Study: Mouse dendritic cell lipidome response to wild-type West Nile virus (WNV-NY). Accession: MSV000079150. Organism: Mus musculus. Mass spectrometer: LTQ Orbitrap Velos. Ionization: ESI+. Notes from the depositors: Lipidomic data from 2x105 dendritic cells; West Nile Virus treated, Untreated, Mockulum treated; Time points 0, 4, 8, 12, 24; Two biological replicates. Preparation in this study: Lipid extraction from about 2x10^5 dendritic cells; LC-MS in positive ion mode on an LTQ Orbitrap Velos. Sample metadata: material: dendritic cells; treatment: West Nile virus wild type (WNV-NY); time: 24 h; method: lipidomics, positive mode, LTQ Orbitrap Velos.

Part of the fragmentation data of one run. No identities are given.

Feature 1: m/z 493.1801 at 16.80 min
369.1810 100
369.8086 3
393.0759 85
437.0889 26
449.1360 56

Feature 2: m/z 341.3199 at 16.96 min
251.0954 3
278.2317 4
281.1956 29
285.1128 11
296.1729 100
296.9820 4
299.2150 22
305.2521 2
309.2607 3
323.2155 14
324.2812 8

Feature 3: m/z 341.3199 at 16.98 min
269.1977 2
278.3263 3
281.1931 24
285.1951 9
296.2275 100
297.0754 2
299.2102 22
309.2468 3
323.1932 10
324.3589 5

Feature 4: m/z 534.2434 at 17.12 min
449.1133 5
466.2546 3
478.2794 7
499.3881 3
506.3399 6
515.6592 5
516.3723 50
517.3197 100
525.6854 3

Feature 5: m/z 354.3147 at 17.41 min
103.0987 95
138.8340 10
175.1906 62
217.0421 8
249.2910 8
267.0136 44
270.3001 8
273.9950 18
275.0339 17
279.2653 9
280.1843 20
281.1833 11
284.2993 8
295.3156 16
296.3218 37
308.2711 8
309.2906 13
318.2994 10
319.3519 13
325.0646 11
336.1931 100
337.2702 95

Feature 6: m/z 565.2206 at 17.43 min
101.0968 3
117.0108 3
167.0419 3
211.0213 5
215.1442 12
223.0535 8
271.2076 9
279.1160 9
281.2981 16
282.2813 60
299.3080 27
309.3277 14
310.3126 59
327.3391 31
335.1793 8
353.0022 9
409.0661 100
453.1259 8
465.1290 25
509.1875 15
533.1948 4
565.2175 19

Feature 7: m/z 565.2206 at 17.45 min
281.2939 9
299.3599 3
309.3424 7
310.3401 2
327.3559 4
465.1483 44
509.2709 19
532.0663 2
533.2257 100
547.4346 4

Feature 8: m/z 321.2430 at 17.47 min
156.0522 52
163.1926 4
167.1140 3
191.1434 4
219.1810 5
223.1304 5
229.1264 3
233.1338 100
235.1085 8
237.2270 4
247.1376 5
251.2684 4
261.2757 6
265.1239 24
275.3432 5
277.1895 5
279.2850 10
285.2282 7
289.2101 15
293.1909 4
303.2059 57
304.2560 16

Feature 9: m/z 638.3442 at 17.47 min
95.0027 3
95.9624 2
117.0916 4
148.1221 5
150.0646 3
239.0475 5
240.0546 3
246.1695 3
265.0854 3
268.0374 6
286.0495 4
337.0257 28
338.0304 13
393.0893 38
394.0927 26
431.1664 4
458.3027 3
470.1215 8
525.1847 16
526.1869 57
581.2454 11
582.2503 100

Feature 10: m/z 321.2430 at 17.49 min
156.1309 90
165.1452 4
181.1469 5
189.2139 4
195.1383 5
219.1945 10
221.1806 3
223.2573 10
233.1944 100
235.2184 22
237.2908 6
247.2306 8
261.2631 6
263.2310 4
265.1466 31
274.7020 7
285.2511 8
286.3008 8
289.3459 16
291.2453 5
303.3476 96
312.2940 7

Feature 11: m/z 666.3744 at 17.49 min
215.1445 2
223.0540 3
271.2079 7
279.1168 8
335.1793 10
433.1575 5
453.1274 6
509.1890 39
565.2523 16
621.3149 100

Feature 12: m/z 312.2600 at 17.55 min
142.1601 100
150.1476 19
172.1705 89
176.9384 19
190.8427 22

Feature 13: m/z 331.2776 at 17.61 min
108.0250 8
175.0121 24
177.1153 17
219.2188 9
221.2526 6
235.1835 6
252.9140 85
254.1506 19
255.0388 65
257.3085 6
259.2281 24
273.1924 7
275.2012 13
281.3206 6
288.1025 10
289.1811 16
299.2197 13
300.1081 12
313.2888 100
314.2597 50
315.2739 33
322.2886 6

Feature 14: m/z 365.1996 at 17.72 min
197.1514 4
207.1965 5
208.9700 6
211.0752 11
223.2599 5
233.2090 5
267.2480 8
281.2651 5
293.1125 23
301.3258 9
305.2555 12
307.3383 5
309.2314 11
319.3207 22
321.3599 10
323.2801 7
329.3958 9
333.2292 10
334.2476 8
337.3010 21
347.3249 100
348.3372 20

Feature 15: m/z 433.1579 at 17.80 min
147.0369 3
201.0828 3
215.0551 11
223.0659 8
226.9579 2
244.9403 13
271.2295 2
279.0814 28
320.9942 46
322.8942 7
335.2637 6
377.0937 100
378.1623 3
414.6777 3
415.3929 8

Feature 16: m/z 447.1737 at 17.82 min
147.0491 5
158.9931 6
176.9698 28
185.1629 4
215.0547 16
223.0047 8
241.1349 29
258.9636 10
271.1862 15
279.0229 14
305.1129 3
331.0831 3
335.0900 57
361.0832 28
387.1485 5
391.1088 100
417.1605 48
418.2010 5
429.1945 6
431.1021 3
447.1787 75

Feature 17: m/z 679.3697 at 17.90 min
265.0825 14
275.0835 25
352.2488 16
357.1877 14
382.2242 28
432.4255 20
444.2050 14
461.2450 15
481.3002 16
519.3268 15
549.4334 20
565.4429 23
597.3659 22
607.4382 25
615.6018 15
621.3839 33
623.2930 31
632.1211 24
635.3303 24
656.9619 24
661.2026 27
662.3876 100

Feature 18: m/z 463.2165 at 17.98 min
128.9545 2
129.1712 2
137.0209 2
141.1840 3
142.8621 2
147.1178 8
168.9365 2
183.1636 3
223.0265 2
275.0102 43
351.0410 22
369.1673 18
375.1028 3
377.0906 6
388.7274 2
407.1055 100
442.9458 3

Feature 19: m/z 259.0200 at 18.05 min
117.0785 2
143.0533 3
145.0726 6
147.0598 2
159.0867 22
161.2019 2
173.1278 17
177.0155 3
185.1879 5
199.1519 8
228.9749 13
241.1752 100
242.0268 3

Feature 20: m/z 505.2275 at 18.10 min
279.3295 7
285.1881 6
299.0851 14
323.0152 10
332.0485 7
353.4245 14
354.3787 8
417.3938 13
442.3473 11
443.3079 8
445.4204 13
447.3376 17
449.1431 19
469.5333 11
470.4447 13
473.4602 8
474.3061 9
486.5017 9
487.3328 57
488.3749 100
489.2339 25
497.0684 7

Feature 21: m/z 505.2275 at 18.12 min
298.0505 7
299.1073 26
398.2450 9
401.8788 9
403.2937 7
417.3239 8
433.3507 11
442.3651 11
445.1276 14
448.3090 11
449.2359 47
450.0425 7
460.3491 13
461.4339 9
462.2927 7
469.4567 30
470.2800 11
473.3064 11
487.3314 100
488.3549 88
489.0924 29
496.5899 7

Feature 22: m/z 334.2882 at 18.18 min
109.1018 20
135.9872 16
159.0809 56
168.8179 17
179.2184 14
205.1217 15
223.0551 27
241.0656 26
241.1895 23
305.0344 22
316.2651 44
317.2491 100

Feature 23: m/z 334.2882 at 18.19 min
159.1140 6
171.1494 6
215.0930 5
222.0414 5
223.0561 34
260.1581 9
275.2000 8
276.3073 9
279.2780 10
280.2433 70
289.1948 4
292.0361 9
298.2889 25
299.1758 5
302.0919 8
303.0486 6
305.0891 27
310.7282 8
316.2157 100
317.2081 67
318.1764 8
321.1060 4

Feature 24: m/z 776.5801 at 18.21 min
173.0325 19
175.1597 24
231.0501 61
233.0895 40
271.1463 41
289.2017 56
291.1749 37
325.3903 15
329.2107 18
347.2244 100
349.2386 24
405.1650 57
407.3071 15
463.3448 25
521.4109 17
579.4924 31
637.6306 12
695.5432 34
712.5221 52
744.5812 13
758.2906 15
759.4370 22

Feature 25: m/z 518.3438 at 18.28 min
417.2164 16
455.3939 8
460.3018 2
473.2738 100
474.3019 3
482.1757 2
500.3560 7
501.3267 53
502.4237 3
509.8975 3

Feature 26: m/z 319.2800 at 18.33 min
127.0669 26
133.0705 22
137.1289 8
149.1640 8
151.0595 76
177.1835 8
191.1842 13
195.1317 6
235.2809 6
237.2729 6
241.2368 13
249.1532 14
257.2740 15
259.2052 6
261.2733 6
263.1110 29
273.2929 6
283.2239 9
287.2408 12
291.1964 11
301.2185 100
302.2559 18

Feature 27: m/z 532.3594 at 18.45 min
319.1125 4
375.1748 98
431.2378 100
487.3007 41
532.3595 9

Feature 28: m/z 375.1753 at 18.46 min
263.0497 46
264.0531 4
319.1128 100
320.1165 13
375.1760 72

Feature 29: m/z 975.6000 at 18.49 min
263.1097 6
319.0516 9
320.0590 8
375.1304 47
376.1545 47
377.1437 18
431.2614 30
432.2244 45
433.2171 21
487.2804 58
488.2977 100
489.3208 50

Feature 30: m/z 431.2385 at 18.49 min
263.0492 13
319.1121 65
375.1754 100

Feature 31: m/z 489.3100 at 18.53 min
102.0702 2
146.9765 3
148.9401 3
191.1993 2
232.8736 2
243.7470 3
275.0323 2
277.3453 2
320.1163 17
321.1182 19
345.1656 3
375.1716 15
376.1779 66
377.1810 100
429.2123 3
431.2274 3
432.2364 3
433.2440 10
447.2446 3
459.7306 3

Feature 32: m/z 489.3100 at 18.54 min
376.2006 7
377.1775 11
431.3273 3
432.2690 29
433.2302 100

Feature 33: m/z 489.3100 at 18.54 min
376.1999 6
377.2046 11
431.3699 3
432.2651 32
433.2615 100

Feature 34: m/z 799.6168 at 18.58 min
184.2002 10
278.2928 13
307.3487 6
312.2964 100
325.3673 9
351.3425 15
399.2446 9
431.3013 7
432.2869 6
487.3603 30
488.2518 29
549.5023 5
634.8739 15
650.7534 9
670.3004 15
716.8160 7
743.3556 17
782.5032 11
783.7671 8

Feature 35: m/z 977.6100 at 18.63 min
263.1165 3
264.0061 3
265.0467 3
319.1269 7
320.1307 8
321.1243 4
375.1125 30
376.1322 39
377.1314 47
378.1444 25
379.2134 5
431.2571 22
432.2066 40
433.2454 40
434.1974 32
435.2646 7
487.3145 26
488.2837 62
489.2842 100
490.3220 63
491.3465 22
921.5559 18

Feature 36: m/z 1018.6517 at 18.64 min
510.2653 3
531.3743 100
532.3363 88
586.6406 3
775.8785 5
826.6095 3
846.7257 3
899.8198 3
1001.7098 8

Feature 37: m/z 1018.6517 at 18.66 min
311.3286 2
375.2346 2
510.5748 4
531.3120 84
532.3851 100
938.7726 5
976.0096 4
991.0140 4
1001.5363 7
1018.6365 12

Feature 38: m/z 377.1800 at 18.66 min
263.0489 11
264.0525 35
265.0547 44
319.1121 5
320.1154 40
321.1179 100
377.1811 55

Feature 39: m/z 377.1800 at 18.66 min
264.0444 3
319.1550 23
320.1321 100
321.0946 26

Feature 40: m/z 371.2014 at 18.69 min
83.0669 6
101.0587 4
158.9942 47
165.0031 8
211.0295 7
215.0679 100
215.8198 2
315.1079 5

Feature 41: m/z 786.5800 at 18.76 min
94.0633 17
167.9827 18
184.0751 46
214.7723 17
227.2026 91
282.2816 100
350.2075 16
371.9303 17
375.1757 96
378.7130 19
431.2294 42
731.2313 24

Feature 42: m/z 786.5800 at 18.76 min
227.2232 4
245.2587 2
246.2179 2
247.2687 7
265.2443 9
282.2218 100
283.0381 3
298.2187 66
299.2493 84
300.2414 84
431.3501 5
487.3481 21
488.3745 12
731.3829 6
768.6866 11
769.5796 22

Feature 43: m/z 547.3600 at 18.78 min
430.6855 2
432.3264 4
487.3558 100
488.3333 32
489.3145 2
491.1864 4
529.5383 5
530.3781 5
547.3640 17

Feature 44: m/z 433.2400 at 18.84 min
223.1014 4
244.9677 6
279.0609 13
320.9447 22
322.9533 11
376.1417 24
377.0934 100
377.7600 4
415.2976 3

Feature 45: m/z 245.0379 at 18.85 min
81.0809 3
105.1290 3
109.1413 4
119.1199 7
121.1356 7
123.1469 3
133.1207 20
135.1110 4
147.1472 18
149.1423 7
161.1340 25
163.1407 8
175.1521 14
181.0702 4
182.0390 100
189.1564 19
217.1092 41
227.0863 4

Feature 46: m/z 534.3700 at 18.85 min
99.9145 2
102.9427 3
125.9134 3
138.9919 3
154.8862 3
174.8701 3
192.8798 3
245.0362 6
304.0527 3
375.1717 10
376.1776 35
377.1800 39
430.2167 4
431.2365 11
432.2408 46
433.2444 100
462.9101 3
488.3048 12
489.3075 96
534.3654 32

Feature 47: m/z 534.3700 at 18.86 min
431.2844 5
432.2336 21
433.2526 10
487.5315 14
488.3599 100
489.3209 49

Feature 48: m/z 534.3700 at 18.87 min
431.3115 7
432.2869 25
433.2650 10
487.5167 16
488.3513 100
489.3376 57

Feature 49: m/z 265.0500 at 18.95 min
165.0712 7
166.0746 48
167.0779 7
182.0696 7
183.0825 9
184.0853 100
185.0885 16
194.0810 12
246.0418 11

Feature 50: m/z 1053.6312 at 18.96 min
433.2277 10
509.3640 68
528.2600 31
566.0615 19
567.3182 100
621.1688 22
683.3568 38
684.2334 55
874.6093 15
951.4241 15
994.9971 33
995.6489 68
997.4885 21
998.9757 19
1025.1831 12
1035.6191 28
1036.5043 17

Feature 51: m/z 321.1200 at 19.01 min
263.0492 4
264.0520 32
265.0544 85
321.1177 100

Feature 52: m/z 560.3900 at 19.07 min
140.9053 2
196.8958 3
202.1248 2
210.0392 3
228.1203 3
319.1117 5
375.1749 100
431.2373 62
487.3015 14
532.9208 2
543.2118 3
548.8387 2

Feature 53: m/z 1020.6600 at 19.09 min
290.8026 22
325.2910 9
512.3451 18
531.2848 25
532.3912 100
533.2797 43
917.2417 14
964.7097 45
1002.5665 21

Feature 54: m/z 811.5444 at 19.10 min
184.0749 6
319.1127 7
375.1746 100
431.2375 59
487.2998 12
811.5472 6

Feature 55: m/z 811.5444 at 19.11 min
262.2277 3
289.2811 2
290.2204 14
294.2309 4
307.2929 6
325.2366 38
375.1772 13
431.2012 25
487.2985 100

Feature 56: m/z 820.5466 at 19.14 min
245.2286 4
263.2391 8
280.2656 16
316.2422 3
319.1124 6
375.1746 100
431.2375 64
487.3008 12

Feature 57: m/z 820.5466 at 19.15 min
245.2597 6
263.1570 12
280.2054 41
298.3102 2
316.2098 8
334.2069 100
335.0636 2
375.1496 17
431.1871 27
487.2693 93

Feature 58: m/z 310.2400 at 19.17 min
155.1055 2
181.1454 32
237.1443 100
256.2397 8
275.2637 4
278.2307 3
292.3300 26
293.2209 32

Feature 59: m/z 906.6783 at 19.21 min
233.1226 12
291.1960 11
349.1581 12
407.2741 6
465.3408 10
483.4983 3
523.4116 8
581.3735 6
599.5042 3
639.5407 4
697.5078 4
715.4813 2
831.4681 2
888.0742 3
889.6321 100

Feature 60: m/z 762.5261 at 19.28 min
259.1582 2
276.1996 13
375.2279 5
431.2178 23
487.2587 100
745.5137 6

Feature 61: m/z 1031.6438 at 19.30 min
545.2642 4
919.5186 8
920.6722 4
957.5092 4
975.4716 100
976.5804 21
1013.6372 3
1014.7449 12
1015.7457 3

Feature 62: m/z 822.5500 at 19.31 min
91.9612 2
245.2274 3
263.2396 4
280.2663 9
319.1118 8
375.1749 100
376.1780 19
377.1793 7
431.2372 38
432.2422 7
433.2425 5
487.3013 5
688.1366 2

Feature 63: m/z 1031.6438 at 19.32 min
503.3266 2
527.2355 3
529.3832 6
545.2548 6
919.1425 5
920.1381 3
974.5466 2
975.4856 100
976.5323 17
1013.6720 3
1014.8383 9
1031.6364 14
